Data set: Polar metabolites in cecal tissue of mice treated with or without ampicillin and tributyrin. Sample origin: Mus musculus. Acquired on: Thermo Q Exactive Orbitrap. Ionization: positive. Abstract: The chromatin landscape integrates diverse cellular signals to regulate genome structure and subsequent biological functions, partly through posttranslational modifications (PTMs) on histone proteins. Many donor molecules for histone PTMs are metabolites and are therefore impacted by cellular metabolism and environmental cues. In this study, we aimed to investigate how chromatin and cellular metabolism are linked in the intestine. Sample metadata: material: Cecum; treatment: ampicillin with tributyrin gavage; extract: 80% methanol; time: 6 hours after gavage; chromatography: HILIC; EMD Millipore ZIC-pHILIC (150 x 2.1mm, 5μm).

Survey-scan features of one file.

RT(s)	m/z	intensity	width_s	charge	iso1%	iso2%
726	825.174	1.0e5	21	1	30	-
728	123.044	3.7e5	13	-	-	-
728	297.144	3.5e5	17	1	20	-
728	218.114	2.9e5	17	-	-	-
728	174.085	2.4e5	13	-	-	-
728	230.113	1.7e5	19	-	-	-
728	119.049	1.7e5	13	-	-	-
728	191.105	1.6e5	13	-	-	-
728	436.181	1.3e5	12	-	-	-
728	145.100	1.2e5	15	-	-	-
728	183.078	1.2e5	10	-	-	-
728	412.118	1.1e5	19	-	-	-
728	373.151	9.3e4	13	-	-	-
728	172.119	8.8e4	12	-	-	-
728	247.165	8.6e4	21	-	-	-
728	282.118	8.5e4	52	-	-	-
728	196.072	7.8e4	10	-	-	-
728	95.049	7.4e4	8	-	-	-
728	122.084	7.3e4	33	-	-	-
728	317.218	7.1e4	13	-	-	-
728	132.077	7.0e4	12	-	-	-
728	565.156	7.0e5	15	1	29	6
728	587.138	3.4e5	15	1	23	6
728	603.112	1.7e5	15	1	29	9
728	490.193	1.2e5	13	1	23	-
728	637.272	7.7e4	15	1	40	-
730	244.094	5.9e5	15	1	11	-
730	324.138	4.4e5	17	1	17	-
730	58.065	4.3e5	10	-	-	-
730	390.109	3.5e5	21	-	-	-
730	274.187	3.5e5	13	1	13	-
730	272.134	3.1e5	21	-	-	-
730	406.083	3.0e5	17	1	19	-
730	255.107	3.0e5	19	-	-	-
730	164.128	2.8e5	10	-	-	-
730	117.102	1.8e5	23	-	-	-
730	254.113	1.7e5	13	-	-	-
730	223.108	1.2e5	15	-	-	-
730	93.055	1.1e5	21	-	-	-
730	296.064	1.1e5	12	-	-	-
